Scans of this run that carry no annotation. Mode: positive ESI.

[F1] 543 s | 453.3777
187.057   1.00
453.380   0.27
188.062   0.15
205.068   0.14
101.068   0.11
109.115   0.08
393.388   0.08
437.376   0.08
149.078   0.07
189.119   0.07
410.238   0.06
175.122   0.06
391.405   0.06
160.096   0.06

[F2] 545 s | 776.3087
355.105   1.00
299.095   0.59
359.065   0.47
223.088   0.44
356.108   0.40
285.037   0.38
429.132   0.27
371.139   0.25
357.102   0.23
281.081   0.21
225.066   0.19
184.092   0.15
373.121   0.15
360.061   0.15

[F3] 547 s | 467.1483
467.151   1.00
361.066   0.12
227.068   0.08
167.075   0.07
203.129   0.07
343.060   0.07
362.078   0.06
327.012   0.05
168.069   0.05
203.163   0.05
117.078   0.05
360.066   0.05
199.125   0.05
328.016   0.04

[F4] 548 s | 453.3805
187.056   1.00
188.061   0.16
393.269   0.03
203.162   0.03
184.070   0.03
450.309   0.03
255.250   0.03
183.123   0.03
281.291   0.03
375.386   0.03
235.193   0.02
205.068   0.02
279.234   0.02
433.209   0.02

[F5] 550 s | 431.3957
167.089   1.00
165.109   0.63
151.092   0.42
165.076   0.25
193.105   0.23
207.125   0.20
137.076   0.19
203.127   0.17
189.110   0.15
191.133   0.14
177.113   0.13
161.078   0.13
179.091   0.12
431.397   0.11

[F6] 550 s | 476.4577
167.089   1.00
431.394   0.50
151.091   0.33
432.402   0.29
193.107   0.26
207.123   0.23
189.113   0.23
203.127   0.14
179.090   0.13
221.142   0.13
165.070   0.12
217.146   0.12
235.157   0.11
165.108   0.10

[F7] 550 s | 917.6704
551.319   1.00
552.326   0.68
917.663   0.61
639.346   0.44
640.354   0.24
831.645   0.16
553.337   0.11
607.313   0.10
830.668   0.10
915.677   0.06
638.334   0.06
641.350   0.06
579.337   0.06
915.748   0.05

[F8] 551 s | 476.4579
167.087   1.00
431.397   0.47
151.091   0.22
207.124   0.22
193.108   0.20
165.109   0.17
165.074   0.14
432.399   0.13
203.132   0.11
189.113   0.11
413.379   0.09
168.091   0.09
217.142   0.09
181.107   0.08

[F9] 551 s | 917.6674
551.320   1.00
552.327   0.67
917.668   0.65
639.347   0.40
640.345   0.22
830.650   0.18
553.321   0.17
638.341   0.09
554.333   0.06
607.329   0.06
579.306   0.06
831.650   0.05
608.320   0.05
119.098   0.04

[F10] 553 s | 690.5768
575.559   1.00
576.561   0.29
239.260   0.24
181.143   0.22
573.550   0.20
109.115   0.17
397.412   0.15
95.099   0.14
301.210   0.12
577.576   0.11
688.675   0.11
263.266   0.10
149.109   0.10
182.146   0.10

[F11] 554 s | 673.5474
575.559   1.00
165.107   0.51
576.559   0.46
239.262   0.17
163.166   0.17
657.582   0.16
109.110   0.15
123.126   0.15
149.110   0.13
551.545   0.13
653.542   0.13
133.115   0.13
313.315   0.13
671.551   0.13

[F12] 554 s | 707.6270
689.608   1.00
690.615   0.72
707.624   0.30
705.571   0.28
461.393   0.26
411.403   0.24
249.172   0.17
109.081   0.17
645.555   0.16
357.105   0.16
479.401   0.15
189.183   0.13
462.400   0.13
409.428   0.13

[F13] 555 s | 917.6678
551.321   1.00
917.667   0.58
552.326   0.58
639.344   0.39
553.332   0.17
640.348   0.15
830.655   0.10
831.662   0.07
641.346   0.06
607.315   0.06
638.342   0.05
579.314   0.03
608.320   0.03
606.302   0.03

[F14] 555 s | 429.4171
165.108   1.00
167.089   0.38
177.110   0.33
205.147   0.33
429.422   0.27
166.111   0.24
149.110   0.19
137.074   0.17
191.128   0.16
193.112   0.15
137.108   0.14
163.129   0.13
177.143   0.13
151.098   0.12

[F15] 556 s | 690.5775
575.563   1.00
576.562   0.46
155.027   0.24
688.689   0.20
301.216   0.18
263.264   0.17
181.139   0.14
135.131   0.12
577.572   0.12
163.169   0.12
109.117   0.11
573.538   0.11
337.309   0.11
95.096   0.09

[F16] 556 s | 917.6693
551.322   1.00
552.326   0.54
917.669   0.52
639.343   0.45
640.351   0.17
553.327   0.13
830.653   0.11
831.643   0.07
607.314   0.07
638.334   0.05
579.316   0.04
608.319   0.03
554.338   0.03
885.639   0.03

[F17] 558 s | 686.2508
299.092   1.00
355.106   0.96
223.088   0.78
225.065   0.33
282.309   0.30
359.068   0.28
300.094   0.26
281.080   0.26
429.135   0.25
356.107   0.22
285.041   0.20
371.141   0.20
301.093   0.17
224.089   0.17

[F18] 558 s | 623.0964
623.095   1.00
540.062   0.90
478.035   0.33
558.077   0.24
456.032   0.20
394.007   0.19
355.105   0.16
414.014   0.15
416.015   0.12
476.038   0.11
541.072   0.11
331.984   0.11
299.089   0.10
458.027   0.09

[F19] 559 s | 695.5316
575.564   1.00
597.550   0.95
577.577   0.52
576.564   0.48
695.534   0.25
598.547   0.22
693.201   0.16
693.584   0.14
120.980   0.14
155.023   0.14
595.537   0.13
113.151   0.12
145.116   0.12
121.113   0.12

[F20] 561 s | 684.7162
282.307   1.00
666.705   0.73
264.296   0.42
300.321   0.38
265.280   0.27
667.703   0.27
648.689   0.19
283.313   0.18
299.089   0.16
684.724   0.14
355.109   0.13
223.087   0.13
252.296   0.12
668.714   0.11

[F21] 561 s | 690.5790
575.558   1.00
576.565   0.53
573.549   0.20
577.565   0.14
263.263   0.11
133.118   0.10
299.094   0.09
181.141   0.09
337.313   0.09
425.384   0.09
111.132   0.09
95.100   0.08
239.262   0.08
315.188   0.08

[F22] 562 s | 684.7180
282.309   1.00
666.708   0.68
300.320   0.46
264.295   0.41
667.711   0.28
283.313   0.24
265.281   0.17
648.693   0.15
649.702   0.12
301.328   0.11
384.427   0.10
318.332   0.10
254.310   0.09
252.292   0.09

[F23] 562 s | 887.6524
591.319   1.00
609.333   0.56
592.321   0.34
887.663   0.27
610.337   0.18
608.324   0.14
531.291   0.12
869.655   0.09
549.307   0.09
593.330   0.09
559.297   0.07
870.646   0.06
885.747   0.04
611.331   0.04

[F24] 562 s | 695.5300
597.545   1.00
575.556   0.39
598.546   0.31
576.557   0.26
599.553   0.21
95.097   0.20
339.316   0.17
201.187   0.17
595.532   0.15
577.596   0.15
107.097   0.15
239.258   0.14
147.129   0.14
319.303   0.13

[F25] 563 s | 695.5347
575.560   1.00
597.547   0.95
695.527   0.60
598.547   0.47
576.550   0.45
577.578   0.36
437.384   0.28
467.369   0.19
693.522   0.19
137.149   0.17
171.135   0.17
599.578   0.16
213.187   0.15
221.179   0.14

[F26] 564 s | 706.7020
706.705   1.00
689.613   0.12
119.105   0.08
181.143   0.07
377.275   0.07
617.496   0.07
703.643   0.07
589.475   0.07
356.113   0.07
224.127   0.07
587.547   0.07
269.257   0.07
703.545   0.07
121.115   0.07

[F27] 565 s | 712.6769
421.390   1.00
215.176   0.17
422.386   0.17
135.134   0.16
123.131   0.15
109.080   0.14
147.132   0.12
149.149   0.12
201.185   0.11
461.248   0.11
439.397   0.11
119.098   0.11
159.140   0.11
155.029   0.11

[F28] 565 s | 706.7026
706.705   1.00
147.131   0.17
161.154   0.13
495.324   0.11
342.049   0.11
703.630   0.11
353.281   0.10
357.099   0.09
361.059   0.09
704.690   0.09
210.149   0.09
105.086   0.08
455.443   0.08
167.164   0.08

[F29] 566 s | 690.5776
575.563   1.00
576.579   0.28
577.557   0.13
149.153   0.10
301.208   0.10
171.129   0.09
574.551   0.09
107.100   0.09
135.136   0.08
163.135   0.08
189.186   0.07
161.153   0.07
313.303   0.07
229.176   0.07

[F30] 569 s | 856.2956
357.105   1.00
355.108   0.94
856.293   0.78
358.106   0.49
356.105   0.48
299.093   0.45
301.092   0.40
361.063   0.40
223.087   0.30
167.074   0.28
283.047   0.26
300.094   0.25
373.141   0.25
285.036   0.24

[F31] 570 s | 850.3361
355.106   1.00
299.095   0.39
359.065   0.32
356.107   0.29
429.130   0.21
371.140   0.21
285.043   0.19
357.105   0.16
223.085   0.15
431.130   0.11
575.565   0.10
167.073   0.09
300.097   0.09
297.110   0.08

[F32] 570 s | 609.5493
165.108   1.00
181.142   0.52
166.109   0.15
427.394   0.15
607.518   0.15
163.131   0.13
217.145   0.13
609.549   0.13
193.129   0.10
124.098   0.09
178.105   0.09
606.490   0.09
213.124   0.08
182.139   0.08

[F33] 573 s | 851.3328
355.107   1.00
285.039   0.39
299.095   0.37
359.068   0.34
356.103   0.30
575.569   0.29
371.146   0.27
239.120   0.24
357.100   0.23
161.149   0.21
119.100   0.19
301.091   0.18
849.756   0.18
145.119   0.17

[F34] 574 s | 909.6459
631.315   1.00
909.642   0.96
632.315   0.55
581.270   0.16
587.315   0.15
537.276   0.13
555.291   0.12
149.148   0.12
145.117   0.10
907.803   0.09
907.714   0.09
613.340   0.08
613.288   0.08
355.111   0.07

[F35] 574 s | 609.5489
165.109   1.00
181.144   0.28
166.114   0.16
111.058   0.12
217.145   0.11
177.112   0.08
145.117   0.07
427.402   0.07
203.128   0.06
163.127   0.06
191.131   0.06
607.538   0.06
219.160   0.05
175.091   0.04

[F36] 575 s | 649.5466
649.543   1.00
468.406   0.20
204.132   0.13
646.571   0.10
469.402   0.05
647.538   0.04
119.103   0.03
231.187   0.03
181.179   0.03
127.090   0.03
647.452   0.03
147.057   0.03
99.047   0.03
175.178   0.03

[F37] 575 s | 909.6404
631.318   1.00
909.636   0.84
632.318   0.47
581.275   0.22
613.301   0.12
537.295   0.11
582.270   0.09
614.310   0.08
633.324   0.08
587.319   0.08
907.788   0.07
600.299   0.06
555.299   0.06
556.301   0.05

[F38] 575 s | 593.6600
310.343   1.00
309.360   0.24
327.372   0.21
311.345   0.15
593.666   0.06
175.130   0.03
179.124   0.03
161.113   0.03
300.333   0.02
417.267   0.02
163.166   0.02
142.175   0.02
187.168   0.02
311.306   0.02

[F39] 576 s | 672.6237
165.109   1.00
181.140   0.34
575.566   0.19
166.114   0.17
205.146   0.12
427.400   0.11
429.413   0.08
217.146   0.08
513.308   0.07
111.060   0.07
385.287   0.06
137.148   0.05
428.413   0.05
203.129   0.05

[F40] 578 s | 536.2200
299.093   1.00
167.075   0.41
300.092   0.35
281.082   0.25
345.015   0.23
149.060   0.18
415.079   0.16
239.120   0.15
359.066   0.13
301.091   0.13
326.996   0.12
147.080   0.10
346.011   0.08
283.073   0.07

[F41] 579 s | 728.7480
710.737   1.00
310.344   0.61
282.309   0.57
692.730   0.46
333.239   0.34
264.298   0.33
711.749   0.31
292.331   0.31
283.311   0.30
728.749   0.27
328.360   0.26
300.323   0.24
397.419   0.24
280.327   0.24

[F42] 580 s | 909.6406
631.315   1.00
909.639   0.62
632.319   0.33
581.282   0.12
555.296   0.09
613.302   0.06
582.276   0.05
633.335   0.05
587.329   0.05
537.287   0.04
599.284   0.04

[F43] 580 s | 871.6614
871.661   1.00
593.339   0.84
533.307   0.37
592.331   0.26
594.335   0.24
534.317   0.20
595.345   0.09
173.147   0.09
869.747   0.07
869.638   0.06
123.095   0.06
563.473   0.06
360.268   0.06
593.473   0.05

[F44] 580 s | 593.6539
310.344   1.00
311.349   0.18
312.352   0.14
327.368   0.13
309.366   0.10
150.088   0.06
335.223   0.06
95.101   0.06
101.079   0.06
359.276   0.06
355.101   0.06
189.180   0.05
121.113   0.05
558.538   0.05

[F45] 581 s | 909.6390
631.316   1.00
909.642   0.62
632.317   0.43
581.274   0.19
555.294   0.09
633.325   0.07
587.318   0.07
582.274   0.07
613.301   0.06
537.284   0.05
599.293   0.04
572.287   0.03
538.289   0.03
556.298   0.03

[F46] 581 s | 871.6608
871.661   1.00
593.333   0.93
533.305   0.48
594.338   0.34
592.331   0.29
534.309   0.16
595.348   0.09
147.133   0.06
173.150   0.05
535.311   0.05
869.730   0.04
867.741   0.03
868.751   0.03
869.900   0.03

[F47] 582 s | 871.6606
871.661   1.00
593.336   0.84
533.310   0.36
594.340   0.35
592.329   0.32
534.315   0.12
595.341   0.08
535.305   0.03
869.760   0.03
149.148   0.03
561.322   0.02
95.097   0.02
147.133   0.02
459.269   0.02

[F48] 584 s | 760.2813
184.095   1.00
447.388   0.22
299.090   0.10
371.134   0.10
691.640   0.10
355.104   0.08
448.393   0.08
429.415   0.07
186.097   0.07
758.664   0.07
359.062   0.06
151.165   0.06
575.555   0.06
95.100   0.06

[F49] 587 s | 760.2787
355.107   1.00
299.093   0.78
223.087   0.76
184.094   0.66
225.068   0.38
356.109   0.35
359.068   0.35
371.142   0.31
285.039   0.28
300.097   0.27
357.106   0.25
281.081   0.23
429.135   0.19
372.141   0.17

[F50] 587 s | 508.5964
508.600   1.00
256.289   0.17
257.285   0.05
95.064   0.05
123.091   0.04
284.327   0.04
223.039   0.03
370.390   0.03
203.197   0.03
488.308   0.03
354.862   0.03
341.396   0.03
430.413   0.02
242.120   0.02

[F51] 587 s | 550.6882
550.685   1.00
509.613   0.07
101.088   0.07
355.107   0.06
107.097   0.05
223.091   0.05
185.151   0.05
508.620   0.05
311.379   0.05
548.422   0.05
133.117   0.05
357.085   0.04
508.588   0.04
478.337   0.04

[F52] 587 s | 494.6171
161.114   1.00
139.045   0.95
144.111   0.89
299.236   0.82
137.071   0.80
221.171   0.78
365.372   0.78
421.317   0.77
133.115   0.72
163.039   0.69
491.492   0.68
243.155   0.64
271.237   0.63
125.108   0.61

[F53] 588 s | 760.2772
184.093   1.00
299.093   0.21
355.106   0.16
356.105   0.10
447.393   0.10
223.085   0.08
285.040   0.08
107.099   0.06
758.647   0.05
227.218   0.05
300.087   0.05
735.062   0.05
691.617   0.05
111.096   0.04

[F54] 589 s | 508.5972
508.600   1.00
256.295   0.13
284.332   0.06
155.088   0.04
363.817   0.04
279.185   0.04
274.128   0.04
285.324   0.03
492.498   0.03
241.156   0.03
147.060   0.03
137.113   0.03
168.029   0.03
324.229   0.03

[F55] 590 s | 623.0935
623.093   1.00
540.065   0.83
558.067   0.26
478.050   0.20
476.043   0.19
456.033   0.17
394.005   0.14
414.019   0.10
351.994   0.09
221.140   0.09
126.064   0.07
269.968   0.07
392.024   0.07
291.964   0.07

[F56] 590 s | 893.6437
539.299   1.00
540.300   0.47
893.642   0.22
615.318   0.18
616.329   0.14
541.292   0.05
583.286   0.05
611.341   0.05
614.312   0.04
539.234   0.04
889.651   0.04
617.327   0.04
610.323   0.04
583.328   0.03

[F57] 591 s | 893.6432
539.298   1.00
540.298   0.54
893.645   0.29
615.319   0.22
616.319   0.10
541.297   0.08
583.290   0.04
614.303   0.03
584.290   0.02

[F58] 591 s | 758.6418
184.093   1.00
355.106   0.14
185.093   0.11
299.100   0.10
756.680   0.07
359.066   0.07
357.113   0.06
164.101   0.06
183.127   0.06
403.368   0.06
137.073   0.06
211.153   0.06
184.052   0.05
356.102   0.05

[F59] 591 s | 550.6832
550.682   1.00
146.115   0.08
211.140   0.07
323.173   0.05
531.361   0.05
294.275   0.05
298.371   0.05
544.306   0.04
165.104   0.04
299.086   0.04
258.185   0.04
532.641   0.04

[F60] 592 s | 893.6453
539.296   1.00
540.300   0.39
615.320   0.22
893.640   0.21
616.324   0.09
541.302   0.08
583.283   0.04
614.311   0.03
617.332   0.02

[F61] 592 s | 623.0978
540.064   1.00
623.094   0.95
478.044   0.70
394.009   0.50
558.079   0.30
456.036   0.28
414.022   0.24
351.994   0.20
329.997   0.17
479.035   0.16
290.955   0.16
541.047   0.15
227.117   0.14
416.014   0.14

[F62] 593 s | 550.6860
550.691   1.00
131.106   0.08
170.097   0.08
475.328   0.07
109.114   0.07
305.176   0.05
216.107   0.05
189.116   0.05
508.587   0.05
189.149   0.05
431.395   0.04

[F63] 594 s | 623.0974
540.067   1.00
623.098   0.62
478.044   0.54
558.087   0.25
456.041   0.19
269.010   0.19
394.025   0.18
476.051   0.17
351.997   0.16
173.153   0.12
309.200   0.12
126.003   0.12
434.017   0.12
414.013   0.11

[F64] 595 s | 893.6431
539.296   1.00
540.299   0.38
893.645   0.23
615.321   0.18
616.322   0.09
541.300   0.07
583.290   0.03
614.318   0.03
538.283   0.02

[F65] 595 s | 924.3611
355.107   1.00
359.065   0.37
371.140   0.36
429.132   0.33
356.108   0.32
299.094   0.30
357.105   0.19
223.088   0.18
445.168   0.14
430.136   0.13
285.039   0.13
360.067   0.11
372.139   0.11
300.092   0.10

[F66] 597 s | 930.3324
355.106   1.00
357.104   0.81
356.103   0.76
431.130   0.43
930.319   0.41
430.134   0.36
299.092   0.35
359.066   0.34
358.106   0.33
361.066   0.31
300.095   0.30
360.062   0.30
371.144   0.27
301.091   0.25

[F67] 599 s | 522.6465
522.649   1.00
265.108   0.07
237.135   0.07
478.144   0.05
95.098   0.05
217.095   0.05
460.347   0.05
363.255   0.04
289.168   0.04

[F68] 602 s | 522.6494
522.646   1.00
270.338   0.14
189.141   0.08
299.093   0.07
105.079   0.07
121.113   0.07
507.462   0.06
270.271   0.06
258.142   0.05
319.210   0.05
518.156   0.05
519.422   0.05
329.198   0.05
282.302   0.04

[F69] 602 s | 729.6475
729.645   1.00
333.242   0.83
727.628   0.13
105.086   0.12
589.577   0.11
184.094   0.11
237.139   0.10
205.146   0.09
151.096   0.09
461.278   0.09
107.094   0.08
217.209   0.08
203.208   0.08
288.189   0.08

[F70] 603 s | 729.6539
333.238   1.00
729.658   0.91
334.247   0.23
331.223   0.21
727.624   0.21
398.437   0.15
727.679   0.14
332.224   0.11
95.096   0.11
335.252   0.10
203.206   0.10
97.115   0.09
589.565   0.09
665.659   0.09

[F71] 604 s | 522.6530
522.654   1.00
270.337   0.11
254.110   0.10
213.175   0.09
137.109   0.09
403.330   0.08
124.101   0.07
477.419   0.07
148.111   0.07
277.327   0.07
286.327   0.07
310.199   0.06
265.161   0.06
491.109   0.06

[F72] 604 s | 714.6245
433.351   1.00
714.627   0.28
434.355   0.18
435.374   0.11
461.259   0.09
317.245   0.07
588.955   0.06
227.197   0.06
107.100   0.06
299.111   0.06
431.408   0.05
326.282   0.05
422.327   0.05
147.129   0.05

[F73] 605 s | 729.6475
729.653   1.00
333.241   0.90
727.655   0.39
334.257   0.18
217.214   0.17
335.250   0.16
331.227   0.16
190.187   0.13
191.199   0.12
440.401   0.12
419.329   0.11
185.069   0.11
488.284   0.09
599.527   0.09

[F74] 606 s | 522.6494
522.647   1.00
317.207   0.12
135.100   0.10
368.250   0.08
306.206   0.07
254.273   0.07
121.118   0.07
183.056   0.07
252.187   0.07
420.294   0.07
189.110   0.06
486.381   0.06
119.105   0.06
408.356   0.06

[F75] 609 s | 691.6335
673.619   1.00
674.620   0.40
691.631   0.39
575.560   0.20
675.626   0.14
595.526   0.07
689.663   0.07
175.169   0.05
434.400   0.04
407.407   0.04
576.564   0.04
123.136   0.04
597.575   0.04
445.399   0.04

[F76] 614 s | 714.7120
405.388   1.00
406.397   0.51
175.168   0.38
423.408   0.37
421.392   0.28
681.641   0.24
213.180   0.21
461.393   0.17
123.132   0.16
135.133   0.15
267.249   0.15
218.222   0.15
205.219   0.14
511.341   0.14

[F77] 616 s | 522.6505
522.652   1.00
119.097   0.10
108.096   0.07
179.128   0.06
177.108   0.06
283.117   0.05
520.353   0.05
133.116   0.04
399.265   0.04
165.068   0.04
520.480   0.04
441.374   0.04
519.347   0.04

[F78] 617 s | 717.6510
717.651   1.00
461.390   0.51
462.388   0.17
681.662   0.16
133.116   0.12
715.644   0.09
191.202   0.09
165.109   0.07
119.104   0.07
424.411   0.07
319.253   0.07
575.562   0.06
192.205   0.06
463.395   0.06

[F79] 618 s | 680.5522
495.318   1.00
551.383   0.99
607.452   0.80
552.388   0.47
663.523   0.43
496.323   0.36
664.521   0.25
439.252   0.25
608.456   0.22
609.465   0.06
497.325   0.06
440.244   0.06
553.385   0.05
383.190   0.05

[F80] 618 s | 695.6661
175.167   1.00
421.389   0.66
422.393   0.37
575.562   0.23
439.402   0.21
597.546   0.16
677.651   0.14
403.380   0.11
176.172   0.11
598.543   0.11
133.118   0.10
327.300   0.09
423.403   0.08
576.545   0.05

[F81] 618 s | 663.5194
495.313   1.00
551.385   0.73
496.323   0.47
439.247   0.46
607.448   0.23
383.178   0.14
552.384   0.11
440.242   0.10
553.378   0.08
608.457   0.08
663.516   0.07
137.155   0.06
497.325   0.06
169.116   0.05

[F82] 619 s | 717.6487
717.658   1.00
461.389   0.46
462.397   0.17
463.408   0.08
576.553   0.08
715.658   0.07
681.648   0.07
437.250   0.06
209.170   0.06
277.242   0.06
151.169   0.06
687.518   0.05
405.402   0.05
319.221   0.05

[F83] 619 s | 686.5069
686.507   1.00
173.154   0.05
405.387   0.03
251.156   0.03
683.591   0.03
167.119   0.02
215.202   0.02
95.062   0.02
498.314   0.02
119.101   0.02
317.246   0.02
404.349   0.02
437.319   0.02
575.557   0.02

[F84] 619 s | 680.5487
551.385   1.00
495.316   0.89
607.452   0.67
496.319   0.38
552.384   0.34
663.522   0.32
439.250   0.30
664.519   0.21
608.452   0.20
497.328   0.11
440.256   0.09
553.386   0.06
609.459   0.05
677.490   0.04

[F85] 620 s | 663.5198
551.386   1.00
495.321   0.91
496.319   0.45
607.451   0.42
552.384   0.42
439.255   0.36
383.175   0.16
608.459   0.13
125.113   0.10
403.402   0.10
119.067   0.08
617.391   0.08
485.264   0.08
179.124   0.08

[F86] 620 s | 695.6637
421.392   1.00
175.167   0.83
422.390   0.32
597.545   0.17
439.398   0.14
176.173   0.11
119.100   0.10
440.411   0.10
598.559   0.09
313.286   0.07
135.134   0.07
105.082   0.07
403.375   0.07
576.579   0.06

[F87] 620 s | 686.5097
686.507   1.00
275.229   0.13
179.083   0.08
375.247   0.08
670.578   0.08
106.085   0.07
683.656   0.07
423.409   0.07
456.412   0.07
200.145   0.07
241.225   0.06
121.113   0.06
239.254   0.06
470.335   0.06

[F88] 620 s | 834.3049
355.108   1.00
299.092   0.65
356.109   0.49
223.089   0.43
371.141   0.36
359.067   0.32
373.130   0.20
297.111   0.20
300.092   0.18
303.051   0.16
357.107   0.14
224.088   0.13
225.068   0.13
286.042   0.12

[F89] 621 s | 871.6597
593.336   1.00
871.661   0.77
592.325   0.39
594.341   0.36
533.309   0.30
534.313   0.08
595.348   0.07
869.751   0.02
561.298   0.02

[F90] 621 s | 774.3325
355.106   1.00
299.093   0.67
359.069   0.54
371.142   0.51
285.036   0.42
357.102   0.36
356.109   0.32
223.085   0.31
373.125   0.24
225.067   0.24
184.090   0.20
167.073   0.17
361.075   0.16
175.167   0.16

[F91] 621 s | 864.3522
355.103   1.00
237.105   0.58
299.095   0.52
371.138   0.46
357.104   0.38
429.132   0.34
356.106   0.31
238.105   0.31
359.067   0.27
285.041   0.25
281.080   0.17
300.098   0.16
360.064   0.16
361.069   0.14

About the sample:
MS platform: maXis
Study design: Deconstruction of a lab-maintained Atta texana fungus garden into maple leaves, garden layers (top to bottom) and trash sections to map molecular changes as plant substrate is predigested. Extracts were profiled by LC-MS/MS.
Method: maXis Q-TOF, C18, positive ESI
Run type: blank
Title: 3DAtta texana fungus garden
